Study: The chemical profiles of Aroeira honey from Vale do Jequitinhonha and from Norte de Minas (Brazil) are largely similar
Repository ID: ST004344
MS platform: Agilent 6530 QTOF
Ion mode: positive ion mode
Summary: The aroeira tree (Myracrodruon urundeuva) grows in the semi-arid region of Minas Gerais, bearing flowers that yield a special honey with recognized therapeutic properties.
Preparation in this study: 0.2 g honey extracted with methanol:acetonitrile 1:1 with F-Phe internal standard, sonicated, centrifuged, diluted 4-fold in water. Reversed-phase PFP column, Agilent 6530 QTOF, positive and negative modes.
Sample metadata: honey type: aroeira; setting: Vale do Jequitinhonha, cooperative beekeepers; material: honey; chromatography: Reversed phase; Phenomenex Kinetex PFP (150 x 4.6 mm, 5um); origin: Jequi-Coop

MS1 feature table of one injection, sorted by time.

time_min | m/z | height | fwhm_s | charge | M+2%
2.50 | 133.062 | 1.9e3 | 5 | - | -
2.50 | 405.139 | 1.7e3 | 4 | - | -
2.50 | 721.219 | 1.6e3 | 4 | - | -
2.50 | 919.292 | 1.6e3 | 4 | - | -
2.50 | 175.040 | 1.5e3 | 6 | - | -
2.50 | 103.040 | 1.5e3 | 8 | - | -
2.50 | 261.098 | 1.3e3 | 5 | - | -
2.50 | 617.171 | 1.2e3 | 4 | - | -
2.50 | 920.279 | 1.1e3 | 10 | - | -
2.50 | 197.046 | 1.1e3 | 3 | - | -
2.50 | 463.072 | 1.1e3 | 3 | - | -
2.50 | 179.034 | 1.1e3 | 4 | - | -
2.50 | 351.063 | 1.0e3 | 6 | - | -
2.50 | 403.124 | 4.3e3 | 5 | 1 | -
2.50 | 729.244 | 3.9e3 | 4 | - | -
2.50 | 189.055 | 3.8e3 | 5 | - | -
2.50 | 559.167 | 3.2e3 | 5 | - | -
2.50 | 243.088 | 2.9e3 | 5 | - | -
2.50 | 186.077 | 2.6e3 | 11 | - | -
2.50 | 565.178 | 1.9e3 | 5 | - | -
2.50 | 1063.333 | 1.8e3 | 5 | - | -
2.50 | 173.044 | 1.8e3 | 4 | - | -
2.50 | 126.055 | 1.7e3 | 13 | - | -
2.50 | 105.071 | 1.6e3 | 6 | - | -
2.50 | 891.299 | 1.6e3 | 3 | - | -
2.50 | 159.078 | 1.4e3 | 9 | - | -
2.50 | 151.074 | 1.3e3 | 4 | - | -
2.50 | 631.217 | 1.1e3 | 3 | - | -
2.50 | 685.199 | 1.1e3 | 3 | - | -
2.51 | 649.221 | 3.2e3 | 8 | 1 | -
2.51 | 143.035 | 1.7e3 | 7 | - | -
2.51 | 797.233 | 1.6e3 | 6 | - | -
2.51 | 125.062 | 1.5e3 | 3 | - | -
2.51 | 811.273 | 1.3e3 | 6 | - | -
2.51 | 277.107 | 9.6e2 | 4 | - | -
2.52 | 653.191 | 1.9e3 | 9 | - | -
2.52 | 421.138 | 1.6e3 | 3 | - | -
2.53 | 116.108 | 4.1e3 | 4 | - | -
2.53 | 687.179 | 4.0e3 | 7 | - | -
2.53 | 276.109 | 3.8e3 | 4 | - | -
2.53 | 666.246 | 3.6e3 | 9 | - | -
2.53 | 1319.412 | 2.7e3 | 5 | 1 | -
2.53 | 453.170 | 1.9e3 | 9 | - | -
2.53 | 1481.466 | 1.4e3 | 9 | 1 | -
2.54 | 296.135 | 2.6e3 | 6 | - | -
2.54 | 100.077 | 2.0e3 | 3 | - | -
2.54 | 147.119 | 1.4e3 | 4 | - | -
2.54 | 319.136 | 1.4e3 | 6 | - | -
2.55 | 1157.360 | 3.9e3 | 5 | 1 | 34
2.55 | 238.118 | 2.3e3 | 5 | - | -
2.55 | 288.113 | 1.1e3 | 3 | - | -
2.55 | 1082.328 | 1.1e3 | 5 | - | -
2.55 | 1175.369 | 2.3e3 | 9 | - | -
2.55 | 162.112 | 2.1e3 | 3 | - | -
2.55 | 106.066 | 1.3e3 | 4 | - | -
2.55 | 1172.361 | 1.2e3 | 5 | - | -
2.56 | 362.152 | 2.6e3 | 5 | - | -
2.56 | 166.056 | 2.5e3 | 6 | - | -
2.56 | 210.077 | 2.4e3 | 4 | - | -
2.56 | 304.105 | 2.2e3 | 5 | - | -
2.56 | 302.138 | 1.8e3 | 9 | - | -
2.56 | 216.982 | 1.3e3 | 5 | - | -
2.56 | 606.694 | 1.3e3 | 3 | - | -
2.56 | 526.135 | 1.2e3 | 3 | - | -
2.56 | 1253.385 | 1.2e3 | 3 | - | -
2.56 | 1262.893 | 1.2e3 | 6 | 2 | -
2.56 | 164.070 | 1.1e3 | 3 | - | -
2.56 | 1343.920 | 9.9e2 | 6 | - | -
2.57 | 522.204 | 3.9e3 | 5 | 1 | -
2.57 | 337.112 | 3.8e3 | 5 | - | -
2.57 | 338.156 | 3.5e3 | 5 | - | -
2.57 | 381.143 | 3.1e3 | 5 | - | -
2.57 | 686.203 | 2.9e3 | 11 | - | -
2.57 | 320.144 | 2.6e3 | 6 | - | -
2.57 | 622.168 | 2.5e3 | 4 | 2 | -
2.57 | 853.256 | 2.4e3 | 10 | 1 | -
2.57 | 228.086 | 2.4e3 | 5 | - | -
2.57 | 767.229 | 2.3e3 | 6 | 2 | -
2.57 | 355.111 | 2.0e3 | 3 | - | -
2.57 | 259.041 | 2.0e3 | 5 | - | -
2.57 | 444.169 | 2.0e3 | 5 | - | -
2.57 | 304.103 | 1.9e3 | 4 | - | -
2.57 | 929.281 | 1.8e3 | 5 | 2 | -
2.57 | 1015.304 | 1.8e3 | 8 | 1 | -
2.57 | 1010.306 | 1.6e3 | 7 | 2 | -
2.57 | 426.162 | 1.5e3 | 7 | - | -
2.57 | 694.190 | 1.5e3 | 11 | - | -
2.57 | 692.207 | 1.4e3 | 4 | - | -
2.57 | 775.216 | 1.3e3 | 6 | - | -
2.57 | 577.108 | 1.3e3 | 2 | - | -
2.57 | 322.113 | 1.2e3 | 12 | - | -
2.57 | 190.098 | 1.2e3 | 8 | - | -
2.57 | 174.970 | 1.2e3 | 3 | - | -
2.57 | 1177.357 | 1.1e3 | 7 | - | -
2.57 | 303.122 | 1.1e3 | 4 | - | -
2.57 | 398.157 | 1.0e3 | 4 | - | -
2.57 | 856.241 | 1.0e3 | 7 | - | -
2.58 | 687.720 | 2.8e3 | 3 | - | -
2.58 | 946.274 | 2.6e3 | 9 | 2 | -
2.58 | 1019.814 | 2.5e3 | 9 | - | -
2.58 | 379.121 | 2.4e3 | 4 | - | -
2.58 | 294.120 | 2.2e3 | 7 | - | -
2.58 | 435.636 | 2.2e3 | 4 | 2 | -
2.58 | 264.078 | 1.9e3 | 3 | - | -
2.58 | 124.042 | 1.8e3 | 6 | - | -
2.58 | 202.109 | 1.7e3 | 3 | - | -
2.58 | 1091.333 | 1.6e3 | 6 | 2 | -
2.58 | 613.167 | 1.6e3 | 6 | - | -
2.58 | 180.068 | 1.4e3 | 3 | - | -
2.58 | 1108.326 | 1.4e3 | 7 | - | -
2.58 | 125.000 | 1.3e3 | 4 | - | -
2.58 | 497.148 | 1.3e3 | 3 | - | -
2.58 | 937.269 | 1.2e3 | 5 | - | -
2.58 | 1172.861 | 1.1e3 | 4 | - | -
2.58 | 1337.412 | 1.0e3 | 4 | - | -
2.58 | 166.086 | 1.0e3 | 3 | - | -
2.58 | 152.986 | 9.8e2 | 2 | - | -
2.59 | 420.164 | 3.6e3 | 4 | - | -
2.59 | 544.136 | 3.5e3 | 12 | - | -
2.59 | 129.067 | 3.4e3 | 4 | - | -
2.59 | 414.153 | 2.7e3 | 3 | - | -
2.59 | 545.135 | 2.2e3 | 15 | - | -
2.59 | 848.255 | 2.1e3 | 7 | - | -
2.59 | 769.748 | 1.9e3 | 8 | - | -
2.59 | 316.117 | 1.6e3 | 6 | - | -
2.59 | 1181.362 | 1.6e3 | 8 | 2 | -
2.59 | 155.022 | 1.5e3 | 5 | - | -
2.59 | 396.034 | 9.7e2 | 5 | - | -
2.60 | 703.198 | 3.7e3 | 6 | 2 | -
2.60 | 1100.340 | 2.3e3 | 8 | 2 | -
2.60 | 1092.344 | 1.2e3 | 6 | - | -
2.61 | 114.091 | 2.2e3 | 4 | - | -
2.61 | 363.072 | 2.2e3 | 2 | - | -
2.61 | 1030.319 | 2.1e3 | 5 | - | -
2.61 | 786.223 | 1.8e3 | 8 | - | -
2.61 | 1027.298 | 1.4e3 | 8 | 2 | -
2.61 | 1352.930 | 1.2e3 | 6 | - | -
2.61 | 490.161 | 1.2e3 | 4 | - | -
2.61 | 1262.388 | 1.1e3 | 6 | - | -
2.61 | 729.161 | 1.1e3 | 5 | - | -
2.61 | 783.227 | 9.7e2 | 5 | - | -
2.61 | 848.761 | 1.4e3 | 7 | - | -
2.62 | 1019.313 | 3.1e3 | 9 | - | -
2.62 | 649.211 | 1.8e3 | 2 | - | -
2.62 | 1355.430 | 1.5e3 | 5 | 1 | -
2.62 | 1337.427 | 1.2e3 | 6 | - | -
2.63 | 458.187 | 3.9e3 | 4 | - | -
2.63 | 1288.388 | 2.5e3 | 4 | 2 | -
2.63 | 184.071 | 2.3e3 | 8 | - | -
2.63 | 1176.372 | 1.3e3 | 7 | - | -
2.63 | 783.724 | 1.3e3 | 4 | - | -
2.64 | 1280.903 | 4.2e3 | 5 | 1 | -
2.64 | 710.202 | 2.2e3 | 9 | - | -
2.65 | 1272.403 | 2.0e3 | 6 | 2 | -
2.65 | 644.237 | 1.5e3 | 4 | - | -
2.65 | 1035.808 | 1.4e3 | 4 | - | -
2.65 | 140.069 | 1.3e3 | 5 | - | -
2.65 | 1353.429 | 1.3e3 | 5 | - | -
2.65 | 1279.887 | 1.1e3 | 5 | - | -
2.66 | 1101.350 | 3.4e3 | 7 | 2 | -
2.66 | 1361.427 | 3.4e3 | 3 | 2 | -
2.66 | 1369.414 | 1.6e3 | 4 | 2 | -
2.66 | 1119.336 | 1.3e3 | 5 | - | -
2.66 | 867.246 | 1.2e3 | 9 | - | -
2.66 | 849.267 | 3.7e3 | 9 | 2 | -
2.66 | 439.054 | 3.4e3 | 8 | - | -
2.66 | 597.189 | 3.0e3 | 4 | 2 | -
2.66 | 1198.359 | 2.8e3 | 3 | 2 | -
2.66 | 282.111 | 2.5e3 | 4 | - | -
2.66 | 1442.457 | 2.0e3 | 3 | 2 | -
2.66 | 549.141 | 1.7e3 | 7 | - | -
2.66 | 1271.394 | 1.6e3 | 9 | 2 | -
2.66 | 529.228 | 1.5e3 | 3 | - | -
2.67 | 613.162 | 3.9e3 | 4 | 2 | -
2.67 | 871.249 | 3.6e3 | 4 | 1 | -
2.67 | 687.216 | 2.5e3 | 3 | - | -
2.67 | 337.108 | 2.0e3 | 5 | - | -
2.67 | 167.032 | 1.5e3 | 4 | - | -
2.67 | 172.097 | 1.3e3 | 9 | - | -
2.67 | 469.114 | 1.3e3 | 3 | - | -
2.67 | 1279.383 | 1.0e3 | 5 | - | -
2.68 | 439.142 | 3.8e3 | 3 | - | -
2.68 | 532.637 | 3.4e3 | 9 | 2 | -
2.68 | 1063.267 | 2.7e3 | 6 | 1 | -
2.68 | 305.136 | 2.6e3 | 4 | - | -
2.68 | 381.143 | 2.5e3 | 3 | - | -
2.68 | 287.126 | 2.3e3 | 5 | - | -
2.68 | 686.703 | 2.0e3 | 3 | - | -
2.68 | 297.128 | 1.8e3 | 4 | - | -
2.68 | 549.093 | 1.7e3 | 12 | - | -
2.68 | 407.106 | 1.6e3 | 6 | - | -
2.68 | 142.087 | 1.5e3 | 6 | - | -
2.68 | 469.174 | 1.5e3 | 8 | - | -
2.68 | 558.091 | 1.5e3 | 10 | - | -
2.68 | 124.040 | 1.4e3 | 5 | - | -
2.68 | 379.177 | 1.4e3 | 5 | - | -
2.68 | 174.045 | 1.3e3 | 11 | - | -
2.68 | 149.062 | 1.3e3 | 6 | - | -
2.68 | 522.209 | 1.1e3 | 5 | - | -
2.69 | 346.112 | 3.8e3 | 4 | - | -
2.69 | 356.145 | 3.3e3 | 4 | - | -
2.69 | 288.112 | 3.3e3 | 5 | - | -
2.69 | 316.115 | 3.2e3 | 4 | - | -
2.69 | 298.105 | 2.7e3 | 5 | - | -
2.69 | 396.186 | 2.7e3 | 4 | - | -
2.69 | 378.174 | 2.5e3 | 7 | - | -
2.69 | 434.121 | 2.3e3 | 13 | - | -
2.69 | 174.114 | 2.1e3 | 4 | - | -
2.69 | 398.157 | 2.0e3 | 5 | - | -
2.69 | 305.084 | 1.9e3 | 2 | - | -
2.69 | 188.093 | 1.8e3 | 9 | - | -
2.69 | 901.210 | 1.8e3 | 7 | - | -
2.69 | 513.125 | 1.7e3 | 3 | - | -
2.69 | 367.175 | 1.7e3 | 8 | - | -
2.69 | 721.147 | 1.3e3 | 8 | - | -
2.69 | 362.150 | 1.2e3 | 4 | - | -
2.69 | 426.162 | 1.2e3 | 2 | - | -
2.69 | 255.075 | 1.0e3 | 8 | - | -
2.70 | 321.116 | 4.1e3 | 14 | 1 | -
2.70 | 247.041 | 3.5e3 | 17 | - | -
2.70 | 530.162 | 3.3e3 | 15 | - | -
2.70 | 264.076 | 3.1e3 | 8 | 2 | -
2.70 | 264.144 | 3.1e3 | 4 | - | -
2.70 | 396.146 | 2.9e3 | 4 | - | -
2.70 | 394.173 | 2.6e3 | 3 | - | -
2.70 | 321.051 | 2.3e3 | 13 | - | -
2.70 | 525.658 | 2.1e3 | 8 | - | -
2.70 | 761.226 | 2.0e3 | 3 | - | -
2.70 | 229.030 | 2.0e3 | 8 | - | -
2.70 | 648.236 | 1.7e3 | 4 | - | -
2.70 | 526.149 | 1.6e3 | 6 | - | -
2.70 | 146.054 | 1.5e3 | 4 | - | -
2.70 | 150.057 | 1.4e3 | 3 | - | -
2.70 | 246.134 | 1.2e3 | 5 | - | -
2.70 | 126.091 | 1.2e3 | 2 | - | -
2.70 | 306.152 | 1.1e3 | 4 | - | -
2.71 | 397.043 | 3.5e3 | 8 | - | -
2.71 | 307.012 | 3.3e3 | 10 | - | -
2.71 | 261.029 | 3.0e3 | 5 | - | -
2.71 | 337.023 | 3.0e3 | 12 | - | -
2.71 | 261.163 | 2.8e3 | 4 | - | -
2.71 | 1047.294 | 2.4e3 | 7 | - | -
2.71 | 664.207 | 2.4e3 | 2 | - | -
2.71 | 173.030 | 2.1e3 | 5 | - | -
2.71 | 739.162 | 2.1e3 | 9 | - | -
2.71 | 511.129 | 2.0e3 | 6 | - | -
2.71 | 345.100 | 1.8e3 | 5 | - | -
2.71 | 470.186 | 1.8e3 | 6 | - | -
2.71 | 361.076 | 1.7e3 | 5 | - | -
2.71 | 657.072 | 1.7e3 | 9 | - | -
2.71 | 293.172 | 1.4e3 | 5 | - | -
2.71 | 622.168 | 1.4e3 | 7 | - | -
2.71 | 1083.269 | 1.3e3 | 8 | - | -
2.71 | 137.019 | 1.2e3 | 6 | - | -
2.71 | 117.054 | 1.2e3 | 8 | - | -
2.71 | 361.157 | 1.1e3 | 6 | - | -
2.71 | 396.036 | 1.1e3 | 7 | - | -
2.71 | 202.106 | 1.0e3 | 8 | - | -
2.71 | 179.072 | 1.0e3 | 14 | - | -
2.71 | 1089.288 | 1.0e3 | 7 | - | -
2.71 | 579.101 | 3.8e3 | 11 | - | -
2.71 | 114.948 | 3.7e3 | 22 | - | -
2.71 | 116.047 | 2.6e3 | 3 | - | -
2.71 | 354.109 | 2.5e3 | 6 | - | -
2.71 | 325.118 | 1.8e3 | 4 | - | -
2.71 | 271.043 | 1.4e3 | 13 | - | -
2.71 | 156.103 | 1.3e3 | 3 | - | -
2.71 | 168.957 | 1.3e3 | 8 | - | -
2.71 | 247.080 | 1.3e3 | 4 | - | -
2.71 | 196.099 | 1.3e3 | 3 | - | -
2.71 | 280.054 | 1.2e3 | 5 | - | -
2.71 | 364.092 | 1.2e3 | 2 | - | -
2.71 | 101.023 | 1.2e3 | 9 | - | -
2.71 | 275.069 | 1.1e3 | 4 | - | -
2.71 | 369.034 | 1.1e3 | 4 | - | -
2.71 | 265.078 | 1.0e3 | 4 | - | -
2.72 | 145.009 | 3.3e3 | 20 | - | -
2.72 | 187.018 | 3.2e3 | 17 | - | -
2.72 | 158.081 | 3.1e3 | 6 | - | -
2.72 | 245.052 | 2.2e3 | 11 | - | -
2.72 | 585.116 | 2.0e3 | 11 | - | -
2.72 | 641.100 | 1.9e3 | 11 | - | -
2.72 | 289.052 | 1.9e3 | 9 | - | -
2.72 | 353.593 | 1.9e3 | 8 | - | -
2.72 | 273.029 | 1.6e3 | 8 | - | -
2.72 | 548.146 | 1.5e3 | 6 | - | -
2.72 | 595.073 | 1.4e3 | 8 | - | -
2.72 | 885.241 | 1.3e3 | 4 | - | -
2.72 | 126.056 | 1.0e3 | 7 | - | -
2.72 | 1085.261 | 9.7e2 | 7 | - | -
2.73 | 363.093 | 3.2e3 | 5 | - | -
2.73 | 182.996 | 3.2e3 | 15 | - | -
2.73 | 289.001 | 2.7e3 | 10 | - | -
2.73 | 369.029 | 2.2e3 | 6 | - | -
2.73 | 295.014 | 2.0e3 | 7 | - | -
2.73 | 112.076 | 1.9e3 | 13 | - | -
2.73 | 379.034 | 1.9e3 | 9 | - | -
2.73 | 130.087 | 1.7e3 | 7 | - | -
2.73 | 189.012 | 1.7e3 | 3 | - | -
2.73 | 275.995 | 1.4e3 | 8 | - | -
2.73 | 283.042 | 1.2e3 | 12 | - | -
2.73 | 263.563 | 1.1e3 | 9 | - | -
2.73 | 649.128 | 1.1e3 | 3 | - | -
2.73 | 274.135 | 1.1e3 | 4 | - | -
2.74 | 169.008 | 3.5e3 | 22 | - | -
2.74 | 707.219 | 2.5e3 | 8 | 1 | -
2.74 | 146.024 | 2.0e3 | 10 | - | -
2.74 | 597.110 | 2.0e3 | 16 | - | -
2.74 | 140.963 | 1.4e3 | 8 | - | -
2.74 | 279.001 | 1.4e3 | 9 | - | -
2.74 | 577.109 | 1.2e3 | 3 | - | -
2.74 | 387.040 | 1.1e3 | 9 | - | -
2.74 | 759.166 | 1.1e3 | 4 | - | -
2.74 | 370.086 | 1.1e3 | 6 | - | -
2.75 | 243.106 | 2.8e3 | 8 | - | -
2.75 | 191.541 | 2.6e3 | 12 | - | -
2.75 | 136.048 | 2.0e3 | 8 | - | -
2.75 | 291.116 | 1.7e3 | 3 | - | -
2.75 | 589.129 | 1.6e3 | 9 | - | -
2.75 | 277.088 | 1.6e3 | 6 | - | -
2.75 | 548.152 | 1.6e3 | 3 | - | -
2.75 | 495.020 | 1.4e3 | 14 | - | -
2.75 | 921.217 | 1.2e3 | 8 | - | -
2.75 | 382.146 | 1.2e3 | 3 | - | -
2.75 | 301.016 | 1.0e3 | 4 | - | -
2.75 | 142.993 | 9.6e2 | 5 | - | -
2.76 | 451.032 | 2.2e3 | 16 | - | -
2.76 | 199.019 | 1.9e3 | 11 | - | -
2.76 | 348.130 | 1.4e3 | 5 | - | -
2.76 | 369.077 | 1.2e3 | 7 | - | -
2.76 | 123.043 | 1.2e3 | 5 | - | -
2.76 | 156.020 | 1.0e3 | 9 | - | -
2.76 | 393.300 | 1.0e3 | 5 | - | -
2.76 | 231.019 | 9.9e2 | 6 | - | -
2.77 | 433.020 | 2.8e3 | 18 | - | -
2.77 | 101.007 | 2.2e3 | 8 | - | -
2.77 | 161.027 | 2.1e3 | 6 | - | -
2.77 | 279.037 | 2.0e3 | 3 | - | -
2.77 | 171.025 | 1.6e3 | 12 | - | -
2.77 | 156.958 | 1.5e3 | 29 | - | -
2.77 | 241.027 | 1.4e3 | 12 | - | -
2.77 | 301.051 | 1.3e3 | 7 | - | -
2.77 | 291.039 | 2.4e3 | 18 | - | -
2.77 | 198.088 | 2.0e3 | 11 | - | -
2.77 | 140.985 | 1.8e3 | 7 | - | -
2.77 | 252.957 | 1.3e3 | 6 | - | -
2.77 | 423.079 | 1.2e3 | 7 | - | -
2.77 | 288.080 | 1.2e3 | 7 | - | -
2.78 | 215.050 | 2.8e3 | 7 | - | -
2.78 | 243.017 | 2.2e3 | 9 | - | -
2.78 | 158.083 | 1.8e3 | 10 | - | -
2.78 | 310.138 | 1.6e3 | 9 | - | -
2.78 | 277.091 | 1.5e3 | 11 | - | -
2.78 | 112.991 | 1.2e3 | 11 | - | -
2.78 | 301.048 | 1.1e3 | 7 | - | -
2.78 | 198.052 | 1.0e3 | 6 | - | -
2.78 | 417.052 | 1.0e3 | 4 | - | -
2.79 | 234.990 | 3.8e3 | 17 | - | -
2.79 | 125.021 | 2.6e3 | 10 | - | -
2.79 | 277.050 | 1.8e3 | 11 | - | -
2.79 | 581.097 | 1.7e3 | 11 | - | -
2.79 | 140.059 | 1.6e3 | 3 | - | -
2.79 | 230.102 | 1.6e3 | 3 | - | -
2.79 | 249.035 | 1.4e3 | 4 | - | -
2.79 | 264.999 | 1.4e3 | 4 | - | -
2.79 | 241.073 | 1.2e3 | 4 | - | -
2.79 | 599.109 | 1.1e3 | 7 | - | -
2.79 | 627.117 | 1.0e3 | 5 | - | -
2.80 | 189.009 | 3.4e3 | 7 | - | -
2.80 | 124.992 | 2.7e3 | 10 | - | -
2.80 | 309.051 | 1.6e3 | 6 | - | -
2.80 | 295.062 | 1.3e3 | 11 | - | -
2.80 | 211.020 | 1.3e3 | 7 | - | -
2.80 | 396.133 | 1.2e3 | 4 | - | -
2.80 | 427.076 | 1.1e3 | 10 | - | -
2.80 | 133.053 | 9.8e2 | 3 | - | -
2.81 | 296.077 | 4.3e3 | 6 | - | -
2.81 | 292.140 | 3.2e3 | 11 | - | -
2.81 | 112.051 | 3.1e3 | 6 | - | -
2.81 | 286.093 | 3.0e3 | 19 | - | -
2.81 | 185.040 | 2.8e3 | 23 | - | -
2.81 | 233.117 | 2.1e3 | 5 | - | -
2.81 | 122.097 | 2.0e3 | 3 | - | -
2.81 | 465.067 | 2.0e3 | 7 | - | -
2.81 | 273.069 | 1.9e3 | 7 | - | -
2.81 | 114.997 | 1.6e3 | 18 | - | -
2.81 | 378.177 | 1.5e3 | 14 | - | -
2.81 | 382.086 | 1.4e3 | 5 | - | -
2.81 | 231.016 | 1.3e3 | 9 | - | -
2.81 | 280.092 | 1.1e3 | 12 | - | -
2.81 | 129.055 | 1.1e3 | 5 | - | -
2.81 | 608.189 | 1.1e3 | 4 | - | -
2.82 | 219.018 | 3.1e3 | 20 | - | -
2.82 | 152.985 | 2.9e3 | 18 | - | -
2.82 | 307.061 | 2.2e3 | 15 | - | -
2.82 | 264.078 | 1.5e3 | 5 | - | -
2.82 | 415.099 | 1.4e3 | 6 | - | -
2.82 | 149.062 | 1.3e3 | 3 | - | -
2.82 | 213.006 | 1.1e3 | 5 | - | -
2.82 | 129.013 | 1.0e3 | 6 | - | -
